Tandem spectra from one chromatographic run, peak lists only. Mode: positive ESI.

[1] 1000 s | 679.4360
mass | Relative
:-: | :-:
90.0186 | 29.61
103.0753 | 22.11
116.0830 | 14.23
117.0909 | 36.25
131.0700 | 27.86
133.0856 | 100.00
147.1012 | 19.79
161.0958 | 36.99
161.1169 | 19.35
175.0962 | 17.38
175.1115 | 19.47
177.1118 | 30.86
179.1063 | 16.66
193.1221 | 14.76
205.1218 | 51.42
219.1370 | 22.51
223.1327 | 16.17
247.2052 | 24.84
249.1481 | 41.46
263.1641 | 16.13
267.1592 | 14.47
291.2311 | 48.83
296.2065 | 17.11
310.2217 | 20.37
334.2495 | 14.83
440.3356 | 31.67
528.3876 | 66.21
531.3146 | 14.50

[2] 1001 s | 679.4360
mass | Relative
:-: | :-:
239.1095 | 21.67
252.1325 | 19.71
283.1505 | 14.40
292.1290 | 10.71
296.1742 | 58.20
310.1721 | 14.28
340.2226 | 36.01
383.2610 | 14.31
384.2691 | 23.80
396.2676 | 20.40
427.3177 | 29.91
440.3082 | 53.27
441.3083 | 15.64
471.3455 | 37.94
484.3613 | 17.76
485.3507 | 10.94
500.3594 | 11.90
515.3855 | 35.18
528.3928 | 100.00
531.3196 | 24.99
544.3882 | 12.95
545.3511 | 15.92
572.4135 | 18.99
588.4355 | 38.16
603.3605 | 14.62
616.3877 | 26.15
661.4764 | 14.34
662.4942 | 54.83

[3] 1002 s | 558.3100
mass | Relative
:-: | :-:
415.2803 | 16.92
416.2972 | 17.36
417.2810 | 100.00
540.3785 | 2.41
541.4379 | 18.60

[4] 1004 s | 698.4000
mass | Relative
:-: | :-:
109.0227 | 3.65
121.0647 | 13.06
133.0856 | 6.20
147.0802 | 7.32
149.0957 | 2.60
151.0154 | 22.40
152.0188 | 5.52
153.0124 | 100.00
153.0476 | 3.70
163.1113 | 2.08
165.0908 | 14.43
191.1065 | 2.05
197.0385 | 6.63
209.1169 | 4.53
247.2051 | 25.42
248.2087 | 2.53
285.0905 | 3.06
291.2313 | 31.59
292.2346 | 3.74
293.2383 | 2.31

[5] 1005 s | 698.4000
mass | Relative
:-: | :-:
150.9761 | 6.28
152.9817 | 30.13
165.0494 | 6.86
191.0539 | 4.35
197.0035 | 8.50
209.0471 | 7.98
235.0862 | 6.91
241.0201 | 9.07
247.1813 | 12.78
253.0821 | 5.40
255.1205 | 6.37
273.1976 | 4.19
279.1109 | 4.81
283.0661 | 7.29
284.0501 | 5.52
285.0562 | 46.34
291.1843 | 63.53
292.1817 | 8.51
293.1854 | 4.10
317.2099 | 6.49
329.0941 | 16.85
335.2414 | 34.25
336.2347 | 4.51
373.1177 | 7.64
554.3850 | 7.06
555.2640 | 56.64
680.4677 | 9.48
681.4095 | 100.00

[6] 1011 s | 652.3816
mass | Relative
:-: | :-:
150.9812 | 37.70
165.0398 | 9.54
184.0419 | 11.21
191.0756 | 3.42
195.0034 | 9.59
209.0557 | 14.36
233.1170 | 5.20
235.1151 | 5.00
239.0376 | 8.83
247.1801 | 9.60
253.1066 | 6.99
259.1299 | 21.44
260.2454 | 4.84
279.1006 | 4.11
283.0546 | 45.04
291.1992 | 47.14
297.1208 | 5.15
317.2498 | 5.62
327.0570 | 18.16
335.2294 | 33.18
341.2001 | 4.14
371.0964 | 4.90
379.2438 | 3.85
467.3550 | 3.36
509.2488 | 100.00
597.3557 | 4.58
634.5622 | 14.27
635.4157 | 76.22

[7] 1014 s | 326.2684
mass | Relative
:-: | :-:
95.0491 | 2.36
95.0855 | 4.51
97.1009 | 6.82
111.1165 | 4.25
135.0801 | 7.86
136.0839 | 4.25
152.0625 | 3.03
153.0696 | 26.59
171.0800 | 5.06
213.0542 | 7.84
214.0577 | 8.21
215.0272 | 4.42
228.0920 | 6.62
229.1008 | 11.65
233.0360 | 42.63
241.2154 | 6.81
251.0463 | 21.91
269.0791 | 8.41
269.1167 | 32.01
269.1513 | 3.38
270.0840 | 12.40
270.1199 | 100.00
270.1516 | 9.14
307.2042 | 4.90
308.2091 | 12.26
308.2570 | 3.84
308.2967 | 2.91
309.0684 | 4.64

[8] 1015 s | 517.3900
mass | Relative
:-: | :-:
103.0388 | 100.00
103.0752 | 7.71
104.0421 | 14.27
121.0646 | 19.08
122.0678 | 5.65
131.0701 | 3.82
133.0857 | 10.57
134.0891 | 2.55
135.0800 | 2.91
147.0648 | 5.11
147.0800 | 4.41
147.1013 | 2.72
165.0908 | 22.46
166.0940 | 9.42
177.1125 | 2.43
209.1166 | 8.98
210.1200 | 5.70
235.1175 | 2.35
247.2049 | 8.61
248.2086 | 8.19
291.2312 | 8.72
292.2346 | 13.05
305.2467 | 2.17
306.2507 | 3.80
365.2661 | 6.03
447.3441 | 2.27
481.3051 | 2.19

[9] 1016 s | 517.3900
mass | Relative
:-: | :-:
235.0533 | 2.24
291.1822 | 2.10
373.1722 | 19.91
374.1604 | 16.17
459.2388 | 2.40
461.2345 | 3.47
499.3567 | 20.76
500.3406 | 100.00
501.0027 | 3.44

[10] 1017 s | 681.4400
mass | Relative
:-: | :-:
239.0741 | 23.45
296.1367 | 33.86
297.1632 | 35.86
298.1773 | 20.87
340.2435 | 18.93
341.1783 | 18.47
342.2471 | 17.13
385.2365 | 28.47
429.3513 | 25.17
441.3532 | 25.29
442.3168 | 46.75
472.4565 | 18.74
473.3364 | 33.42
486.4557 | 22.58
517.4316 | 31.93
528.4425 | 21.51
529.4229 | 22.75
530.4760 | 100.00
533.3770 | 20.41
545.3541 | 17.29
546.4848 | 21.98
547.3542 | 24.48
574.4951 | 23.91
590.4156 | 39.58
605.4318 | 23.10
618.4319 | 35.42
663.3648 | 47.49
664.4937 | 42.24

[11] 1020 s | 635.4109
mass | Relative
:-: | :-:
90.0185 | 15.21
103.0752 | 15.86
117.0908 | 26.27
131.0700 | 25.59
133.0856 | 100.00
147.1013 | 16.09
161.0958 | 43.60
161.1169 | 21.69
165.0905 | 13.96
175.0963 | 17.40
175.1111 | 13.76
177.1118 | 28.74
179.1063 | 19.87
205.1219 | 66.65
219.1371 | 22.55
223.1322 | 20.21
233.1524 | 16.70
247.2051 | 24.93
249.1480 | 45.04
261.1847 | 14.12
267.1587 | 21.81
290.2232 | 16.48
291.2310 | 37.33
293.1743 | 27.64
303.2287 | 41.11
310.2212 | 20.03
484.3629 | 60.74
487.2893 | 26.59

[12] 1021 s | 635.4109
mass | Relative
:-: | :-:
239.1158 | 19.76
252.1342 | 19.91
283.1470 | 10.66
292.1566 | 9.55
296.1689 | 47.97
310.1833 | 21.02
312.1720 | 12.25
340.2089 | 43.07
378.1953 | 9.95
383.2765 | 18.19
396.2540 | 29.32
424.2926 | 11.62
427.3162 | 30.57
440.3363 | 17.05
441.3242 | 34.74
471.3228 | 64.31
484.3564 | 100.00
487.2848 | 30.00
500.3638 | 10.29
501.3050 | 12.21
528.3985 | 17.20
529.3858 | 13.92
544.3916 | 32.96
559.3406 | 27.95
565.3922 | 10.76
572.3713 | 25.83
617.4053 | 61.38
618.4299 | 80.81

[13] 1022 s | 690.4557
mass | Relative
:-: | :-:
184.0249 | 31.96
219.0769 | 6.90
305.3690 | 10.83
349.2812 | 6.45
437.3087 | 5.14
447.3002 | 13.66
505.3441 | 17.75
549.4654 | 13.87
556.4357 | 5.56
561.3328 | 7.39
587.4182 | 53.86
592.5332 | 9.62
599.4272 | 7.09
616.3801 | 9.60
617.4361 | 19.86
620.4322 | 5.09
630.4205 | 8.86
631.4454 | 8.59
634.5073 | 8.53
644.4423 | 8.89
646.3291 | 5.04
647.3425 | 5.02
654.2534 | 6.18
655.4268 | 23.40
660.5319 | 7.61
672.2924 | 100.00
673.3599 | 68.99
681.4679 | 5.62

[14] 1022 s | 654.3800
mass | Relative
:-: | :-:
109.0228 | 3.70
121.0646 | 21.79
122.0679 | 2.02
133.0856 | 6.52
147.0802 | 8.43
149.0957 | 3.26
151.0154 | 48.02
152.0188 | 10.03
153.0124 | 100.00
153.0477 | 3.72
163.1115 | 2.45
165.0908 | 21.40
166.0941 | 3.02
191.1063 | 2.38
195.0414 | 2.97
197.0385 | 6.89
209.1167 | 6.95
233.1532 | 24.57
234.1567 | 8.04
247.2051 | 25.90
248.2086 | 6.35
259.1688 | 16.98
260.1722 | 3.09
285.0909 | 4.20
291.2313 | 35.25
292.2347 | 9.74

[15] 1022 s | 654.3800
mass | Relative
:-: | :-:
150.9314 | 26.05
152.9458 | 34.72
165.0533 | 13.66
209.0320 | 19.18
233.0892 | 19.76
240.9780 | 9.08
247.1445 | 13.67
253.0595 | 8.47
259.0931 | 25.88
283.0388 | 23.49
284.0459 | 14.67
285.0409 | 47.61
291.1762 | 64.36
292.1668 | 23.58
327.0652 | 8.97
328.0884 | 7.26
329.0574 | 19.18
335.2030 | 42.19
336.2112 | 18.13
379.2232 | 10.06
509.2014 | 18.42
510.2198 | 51.66
511.2025 | 100.00
518.3200 | 7.03
597.3455 | 38.60
598.3281 | 23.95
636.3773 | 59.62
637.3441 | 92.53

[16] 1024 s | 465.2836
mass | Relative
:-: | :-:
167.0700 | 2.53
193.0740 | 3.83
195.0829 | 2.07
237.0891 | 6.01
255.0864 | 4.01
283.1316 | 2.25
353.2018 | 15.67
363.1300 | 3.61
391.2561 | 11.09
409.2156 | 5.87
419.2437 | 4.94
437.2482 | 100.00
437.9338 | 2.43
447.2795 | 17.19

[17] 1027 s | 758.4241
mass | Relative
:-: | :-:
184.0370 | 22.44
289.1531 | 4.58
339.8966 | 2.14
493.2446 | 100.00
494.0922 | 2.12
503.0704 | 2.06
529.3588 | 5.66
573.3135 | 13.92
643.3681 | 2.88
685.3461 | 2.57
723.4689 | 3.56
740.5234 | 13.00
741.4056 | 95.90
742.2152 | 2.15

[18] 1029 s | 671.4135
mass | Relative
:-: | :-:
219.0661 | 2.35
237.0287 | 9.15
259.0852 | 4.64
293.1205 | 6.88
323.1173 | 8.62
379.2120 | 21.69
453.2640 | 2.92
530.3685 | 3.09
559.2687 | 4.77
615.3518 | 100.00
633.3448 | 6.69
635.3707 | 4.27
653.3737 | 18.01
654.1552 | 5.45

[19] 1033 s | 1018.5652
mass | Relative
:-: | :-:
265.1209 | 8.01
327.2487 | 2.11
493.2750 | 43.38
549.3431 | 42.53
777.4318 | 100.00
793.5092 | 3.02
833.5069 | 77.25
1000.3857 | 2.85
1001.5657 | 28.74

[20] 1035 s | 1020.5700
mass | Relative
:-: | :-:
209.1426 | 2.34
265.1157 | 10.33
266.2107 | 5.65
325.0931 | 2.35
493.2540 | 20.84
494.3270 | 37.67
495.3176 | 23.29
549.2996 | 19.82
550.2947 | 35.67
551.4206 | 24.67
715.5295 | 2.39
725.2757 | 2.52
777.4471 | 11.80
778.4353 | 73.14
779.5107 | 100.00
795.5617 | 6.63
807.4717 | 2.05
817.4346 | 4.37
833.5640 | 12.52
834.4808 | 26.83
835.4844 | 94.48
929.7435 | 2.67
935.5265 | 3.68
984.8242 | 2.28
985.5845 | 5.43
988.4376 | 2.25
1001.9419 | 4.03
1003.4235 | 56.30

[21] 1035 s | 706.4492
mass | Relative
:-: | :-:
184.0013 | 20.01
235.0508 | 6.99
279.0815 | 3.94
291.3120 | 2.51
305.2160 | 8.67
349.2524 | 4.51
549.2978 | 3.84
563.4033 | 2.10
581.4117 | 2.22
599.4099 | 2.62
615.3621 | 4.48
633.3725 | 6.51
637.5201 | 9.20
655.4272 | 7.58
671.4268 | 17.83
688.5159 | 11.75
689.4618 | 100.00

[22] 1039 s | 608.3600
mass | Relative
:-: | :-:
107.0257 | 6.51
121.0646 | 31.84
133.0856 | 3.59
135.0802 | 2.47
147.0801 | 9.34
149.0956 | 2.27
151.0153 | 100.00
151.0516 | 4.76
163.1114 | 3.41
165.0907 | 18.71
184.0730 | 7.50
195.0417 | 3.81
209.1165 | 2.92
247.2051 | 28.74
291.2313 | 18.05

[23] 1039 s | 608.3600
mass | Relative
:-: | :-:
150.9493 | 21.73
165.0326 | 9.39
184.0161 | 2.02
194.9790 | 5.63
209.0777 | 9.52
235.0812 | 2.93
238.9916 | 5.10
247.1672 | 2.89
253.0672 | 6.55
283.0566 | 29.42
291.1928 | 27.73
297.0739 | 2.49
327.0769 | 7.17
335.2360 | 12.37
341.1433 | 2.02
371.0618 | 2.68
465.1722 | 100.00
552.3316 | 6.17
590.4590 | 3.76
591.3392 | 43.46

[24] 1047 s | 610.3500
mass | Relative
:-: | :-:
109.0226 | 3.60
121.0646 | 21.69
133.0854 | 3.78
147.0800 | 7.03
149.0959 | 2.17
151.0153 | 24.78
152.0186 | 5.77
153.0123 | 100.00
153.0469 | 3.27
165.0907 | 22.30
197.0384 | 6.56
209.1165 | 5.92
247.2050 | 20.37
248.2097 | 2.47
285.0908 | 3.23
291.2310 | 27.05
292.2345 | 3.41
355.0690 | 2.03

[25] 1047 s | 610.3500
mass | Relative
:-: | :-:
150.9811 | 5.91
152.9402 | 22.41
165.0337 | 8.69
196.9937 | 4.17
209.0383 | 8.48
235.0698 | 3.05
241.0306 | 4.50
247.1571 | 4.06
253.0714 | 6.51
283.0440 | 4.71
284.0599 | 4.06
285.0500 | 28.64
291.1894 | 28.66
292.1956 | 4.54
293.2002 | 2.23
297.1613 | 2.27
329.0649 | 6.30
335.2286 | 11.87
336.3097 | 2.15
341.1494 | 2.14
355.0798 | 3.85
373.0971 | 2.36
379.1964 | 2.49
465.2027 | 5.63
466.2106 | 18.71
467.1902 | 100.00
592.3852 | 9.55
593.3297 | 48.75

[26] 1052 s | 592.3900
mass | Relative
:-: | :-:
208.0853 | 8.23
239.1019 | 15.34
240.1023 | 7.81
252.1247 | 7.06
253.1189 | 7.57
296.1659 | 35.55
297.1564 | 26.76
335.1934 | 13.49
340.2165 | 8.11
381.2509 | 7.60
383.2882 | 8.61
384.2727 | 17.09
397.2872 | 9.38
411.2814 | 9.32
427.3299 | 13.06
428.3208 | 50.24
440.3432 | 19.75
441.3256 | 100.00
444.2631 | 10.07
457.3037 | 11.34
458.2571 | 16.75
472.3023 | 9.44
485.3775 | 14.26
486.3492 | 29.57
501.3484 | 18.60
516.3577 | 55.37
529.3470 | 24.82
575.3831 | 24.88

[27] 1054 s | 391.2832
mass | Relative
:-: | :-:
131.1080 | 12.35
133.0488 | 14.50
135.0390 | 13.26
145.0778 | 11.27
149.0013 | 19.41
173.2079 | 12.95
175.1022 | 13.53
177.0927 | 10.97
187.0976 | 13.24
189.1861 | 14.11
195.0553 | 16.60
201.1255 | 15.30
203.1532 | 10.97
261.0984 | 11.54
271.1876 | 21.77
279.1107 | 19.35
281.2596 | 11.77
289.2227 | 15.50
299.2373 | 32.81
303.1804 | 26.54
317.2050 | 38.84
331.2930 | 20.70
335.1657 | 52.29
345.2336 | 64.89
353.1557 | 11.92
355.2704 | 11.66
373.2374 | 100.00
374.2279 | 13.68

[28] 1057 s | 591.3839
mass | Relative
:-: | :-:
90.0185 | 17.24
117.0910 | 16.75
131.0700 | 19.73
133.0856 | 100.00
161.0958 | 36.47
175.1113 | 35.42
177.1116 | 25.90
179.1060 | 16.81
193.1218 | 17.16
205.1218 | 45.51
211.1328 | 17.41
219.1375 | 55.52
223.1322 | 16.27
233.1531 | 24.98
237.1480 | 17.49
249.1479 | 50.68
261.1847 | 15.53
263.1635 | 42.31
277.1791 | 25.83
279.1589 | 21.40
291.2311 | 28.44
311.1840 | 16.08
317.2472 | 20.13
334.2497 | 21.19
339.2760 | 21.53
440.3364 | 42.11
443.2630 | 46.34
457.2782 | 29.13

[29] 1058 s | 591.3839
mass | Relative
:-: | :-:
208.1024 | 9.42
239.1230 | 19.10
252.1535 | 9.33
264.1702 | 6.90
266.1609 | 6.50
283.1548 | 9.63
292.1852 | 6.77
296.1757 | 50.88
334.1675 | 15.43
339.2588 | 9.17
352.2559 | 5.65
380.2673 | 8.39
383.2840 | 19.34
396.2776 | 8.56
397.2974 | 7.29
410.2871 | 7.87
427.2947 | 52.44
440.3198 | 100.00
443.2536 | 17.46
456.3401 | 5.98
457.2920 | 18.18
471.2961 | 9.92
484.3776 | 12.08
485.3656 | 29.05
500.3544 | 16.35
515.3499 | 49.54
528.3683 | 19.18
574.3999 | 25.56

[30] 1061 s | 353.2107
mass | Relative
:-: | :-:
175.0582 | 3.10
191.0395 | 3.07
213.0068 | 3.90
215.0632 | 2.92
227.0766 | 9.82
229.2448 | 2.00
241.0526 | 11.96
261.2672 | 3.63
269.1252 | 12.95
279.1432 | 3.81
283.1125 | 11.83
291.2549 | 3.74
293.2079 | 2.75
295.1558 | 2.27
296.1246 | 3.52
297.1180 | 100.00
307.2200 | 4.20
309.2072 | 4.62
310.3108 | 2.35
311.2025 | 3.87
315.1942 | 15.33
316.2975 | 2.45
317.2814 | 6.61
318.3396 | 3.15
325.2874 | 8.86
334.2914 | 3.13
335.2327 | 72.61
336.2627 | 31.98

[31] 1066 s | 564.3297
mass | Relative
:-: | :-:
150.9745 | 13.71
165.0386 | 3.68
195.0030 | 2.44
209.0546 | 8.06
238.9864 | 2.99
283.0291 | 10.28
291.1811 | 6.12
297.0858 | 2.20
327.0564 | 3.43
335.2154 | 5.06
421.1429 | 100.00
546.5901 | 2.12
547.3071 | 23.67

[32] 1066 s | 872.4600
mass | Relative
:-: | :-:
107.0491 | 3.70
133.0643 | 16.72
135.0801 | 100.00
136.0834 | 32.79
137.0871 | 2.35
151.0154 | 2.75
173.0958 | 16.13
174.0994 | 6.90
191.1070 | 6.22
192.1087 | 2.47
285.1479 | 33.23
286.1511 | 26.98
287.1532 | 7.15
325.1792 | 35.45
326.1827 | 37.01
327.1855 | 13.78
420.2227 | 2.21
569.2952 | 2.50
570.2905 | 9.80
571.2943 | 11.13
610.3203 | 5.87
611.3257 | 9.66

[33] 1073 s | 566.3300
mass | Relative
:-: | :-:
109.0227 | 3.55
121.0646 | 35.21
133.0856 | 2.47
147.0801 | 6.01
151.0154 | 13.49
152.0187 | 4.00
153.0124 | 100.00
153.0461 | 2.55
165.0907 | 20.26
197.0384 | 4.11
209.1168 | 7.89
247.2050 | 18.41
291.2312 | 15.84

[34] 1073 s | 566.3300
mass | Relative
:-: | :-:
152.9643 | 12.79
165.0305 | 3.74
209.0730 | 7.86
241.0250 | 2.28
285.0643 | 10.39
291.1957 | 4.97
297.0736 | 2.10
329.0880 | 3.01
335.2246 | 4.90
422.1751 | 7.43
423.1587 | 100.00
549.3191 | 25.85

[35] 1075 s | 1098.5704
mass | Relative
:-: | :-:
419.2712 | 10.03
569.2911 | 14.09
609.3013 | 3.51
703.3908 | 100.00
813.4948 | 4.08
853.5013 | 11.53
947.6054 | 3.29
987.5315 | 89.45
1013.4636 | 2.88
1060.7710 | 2.30
1061.9684 | 2.20
1081.7357 | 3.78

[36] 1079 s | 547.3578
mass | Relative
:-: | :-:
252.1357 | 6.99
264.1568 | 5.08
290.1631 | 8.69
292.1563 | 5.69
308.1969 | 4.27
339.2500 | 12.12
352.2629 | 10.62
353.2737 | 6.93
357.2249 | 4.97
366.2673 | 13.17
371.2515 | 8.44
378.2187 | 31.18
383.2458 | 31.88
396.2700 | 47.61
399.2432 | 14.90
401.2658 | 4.82
411.3026 | 4.94
412.3040 | 5.10
413.2562 | 20.17
424.3025 | 19.53
427.2438 | 12.56
440.4018 | 9.79
441.3279 | 82.42
455.2852 | 4.86
456.3175 | 9.52
471.3379 | 100.00
484.3131 | 33.74
530.3641 | 29.44

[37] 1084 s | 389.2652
mass | Relative
:-: | :-:
129.0451 | 24.13
130.0272 | 2.04
315.1991 | 100.00
315.8459 | 4.00
319.1545 | 8.65
333.1503 | 12.34
343.1975 | 10.40

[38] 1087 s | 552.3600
mass | Relative
:-: | :-:
120.9660 | 11.69
164.0080 | 12.19
184.0731 | 100.00
185.0767 | 37.45
186.0775 | 24.35
389.3044 | 17.04
411.2855 | 8.20
509.2632 | 8.25

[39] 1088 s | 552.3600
mass | Relative
:-: | :-:
163.9537 | 5.69
184.0361 | 100.00
185.0234 | 42.65
186.0269 | 28.61
411.2858 | 10.91
429.3103 | 5.21
496.2664 | 3.49
509.2826 | 99.12
534.3133 | 9.94
535.4627 | 5.14

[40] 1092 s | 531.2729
mass | Relative
:-: | :-:
117.0124 | 2.26
119.0506 | 13.13
133.0100 | 12.51
217.0721 | 2.31
235.0991 | 25.24
237.1147 | 3.13
243.0631 | 12.39
247.0771 | 2.33
261.0732 | 4.86
279.0813 | 6.80
291.1762 | 2.51
307.0824 | 26.00
335.2125 | 2.48
373.1578 | 4.03
387.1953 | 17.11
388.2232 | 4.67
389.2974 | 100.00
390.2879 | 73.29
397.1862 | 19.49
411.1579 | 37.92
512.3241 | 10.21
513.3342 | 33.03
514.3608 | 10.39

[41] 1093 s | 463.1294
mass | Relative
:-: | :-:
125.0994 | 24.31
161.1684 | 26.08
188.9550 | 28.87
201.0668 | 24.86
211.9885 | 24.91
249.2553 | 30.82
315.2288 | 40.16
329.2445 | 72.48
351.2057 | 48.90
353.2018 | 47.07
375.2859 | 100.00
387.7202 | 31.50
389.1768 | 75.32
417.3320 | 74.22

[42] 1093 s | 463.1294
mass | Relative
:-: | :-:
196.9790 | 11.87
356.3713 | 6.65
360.3189 | 5.95
361.2275 | 7.54
372.1996 | 5.81
375.2528 | 8.15
379.2905 | 6.56
381.2972 | 25.44
388.2877 | 5.93
389.1776 | 100.00
390.2341 | 7.75
393.2953 | 12.36
406.2191 | 13.50
407.1973 | 65.48
417.2629 | 42.26
419.2902 | 6.27
420.1906 | 26.05
425.2429 | 11.85
427.3259 | 31.35
428.2894 | 7.12
430.3127 | 7.89
431.2834 | 35.96
433.3211 | 8.29
435.3651 | 42.68
444.4962 | 13.05
445.2615 | 91.60
446.1537 | 27.22
454.8588 | 6.27

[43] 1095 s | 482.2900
mass | Relative
:-: | :-:
97.1010 | 3.39
128.8902 | 2.09
133.0857 | 17.07
149.1305 | 2.03
158.8736 | 2.80
244.0185 | 2.32
256.2628 | 2.24
283.1741 | 4.84
302.7705 | 2.40
337.3217 | 2.71
339.2892 | 22.11
340.2923 | 18.57
341.2734 | 100.00
341.2880 | 97.80
357.1949 | 2.58

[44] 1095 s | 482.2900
mass | Relative
:-: | :-:
283.1501 | 5.00
339.2673 | 12.92
340.2672 | 10.63
341.2779 | 100.00
426.2651 | 5.19
464.3094 | 11.29
465.3801 | 30.18

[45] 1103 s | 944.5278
mass | Relative
:-: | :-:
309.9945 | 9.89
549.4478 | 61.47
589.3640 | 12.89
702.4451 | 17.99
703.4098 | 45.39
726.2126 | 10.02
734.9496 | 10.66
746.6030 | 11.47
759.6163 | 16.74
793.3604 | 17.77
808.6333 | 22.11
824.4470 | 10.05
829.6790 | 11.14
833.4966 | 49.73
856.8021 | 9.75
859.5430 | 17.22
864.5042 | 15.12
871.3992 | 10.70
884.5883 | 9.78
888.5494 | 20.53
892.3903 | 9.87
898.5820 | 11.07
900.5390 | 26.51
907.1379 | 18.25
909.5933 | 40.62
914.5767 | 17.30
926.4817 | 100.00
927.5505 | 73.34

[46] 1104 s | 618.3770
mass | Relative
:-: | :-:
289.1975 | 6.12
291.2440 | 9.12
335.1579 | 5.18
341.4109 | 5.10
364.3058 | 8.11
370.1985 | 5.25
381.1968 | 3.76
433.2984 | 8.98
447.2530 | 4.86
475.2566 | 13.16
477.3960 | 13.48
520.3397 | 8.43
531.3155 | 23.75
536.5037 | 4.43
545.2855 | 8.89
562.3671 | 5.36
572.3953 | 6.67
573.5015 | 12.01
574.4186 | 7.51
575.3389 | 6.55
582.5545 | 9.26
583.4586 | 10.22
588.4167 | 12.02
590.1954 | 4.09
600.3099 | 57.28
601.3877 | 100.00
603.7711 | 3.98
609.9583 | 5.31

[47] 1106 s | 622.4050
mass | Relative
:-: | :-:
150.9386 | 6.98
165.0418 | 3.61
184.0181 | 100.00
194.9672 | 2.13
209.0186 | 3.52
253.0790 | 2.40
283.0449 | 10.93
305.1997 | 9.33
327.0464 | 2.21
349.2768 | 4.13
465.1726 | 38.18
604.4286 | 4.97
605.3269 | 16.32

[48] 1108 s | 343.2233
mass | Relative
:-: | :-:
203.1062 | 2.96
217.2038 | 3.81
223.0863 | 11.03
231.0683 | 5.46
233.0874 | 7.90
240.1903 | 11.65
241.2289 | 3.60
242.9845 | 5.54
245.1473 | 4.61
259.1645 | 4.87
261.2132 | 3.85
269.1551 | 8.59
273.0927 | 4.06
283.2133 | 5.62
285.0856 | 5.15
286.1926 | 8.11
287.1466 | 41.58
297.1713 | 9.07
299.2679 | 5.15
301.2241 | 5.92
307.2233 | 19.15
311.1648 | 4.46
312.9888 | 4.26
315.2167 | 81.15
324.2159 | 11.94
325.1796 | 100.00
326.1931 | 7.71
326.9701 | 15.99

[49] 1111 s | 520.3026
mass | Relative
:-: | :-:
150.9676 | 10.19
165.0043 | 4.28
194.9947 | 3.46
209.0411 | 2.53
253.0489 | 2.22
283.0013 | 7.06
291.1833 | 3.58
377.1097 | 100.00
503.2619 | 17.32

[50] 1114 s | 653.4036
mass | Relative
:-: | :-:
184.1074 | 28.47
185.1076 | 8.07
233.1893 | 13.89
259.1761 | 17.76
335.1170 | 31.91
336.2308 | 7.92
341.3070 | 8.54
377.2318 | 14.66
391.1622 | 56.93
413.2605 | 6.84
468.4152 | 10.64
493.3747 | 12.29
519.3088 | 7.41
530.3958 | 11.47
541.2265 | 13.61
568.3977 | 8.64
579.4835 | 8.62
593.0274 | 8.00
597.3494 | 75.88
598.3295 | 9.25
607.3938 | 11.29
618.4359 | 7.84
623.4777 | 14.78
634.7220 | 24.72
635.4888 | 100.00
636.4514 | 61.18
637.3019 | 8.32
638.8718 | 11.46

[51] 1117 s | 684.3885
mass | Relative
:-: | :-:
183.9943 | 23.47
341.0095 | 2.78
355.0132 | 2.21
419.1800 | 10.10
429.0552 | 14.72
493.3148 | 4.25
573.3264 | 18.35
595.9562 | 2.87
666.6700 | 15.93
667.3830 | 100.00

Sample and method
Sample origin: Homo sapiens
MS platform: LTQ Orbitrap Velos
Preparation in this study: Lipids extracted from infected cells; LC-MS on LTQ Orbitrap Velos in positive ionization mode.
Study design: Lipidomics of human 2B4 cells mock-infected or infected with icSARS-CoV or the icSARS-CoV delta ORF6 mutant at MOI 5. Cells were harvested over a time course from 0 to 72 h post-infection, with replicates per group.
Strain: 2B4
Time: 12 h post-infection
Dose: MOI 5
Material: cells
Method: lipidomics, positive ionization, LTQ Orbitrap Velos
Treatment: icSARS-CoV infection
Title: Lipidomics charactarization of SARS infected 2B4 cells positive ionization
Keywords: proteomics
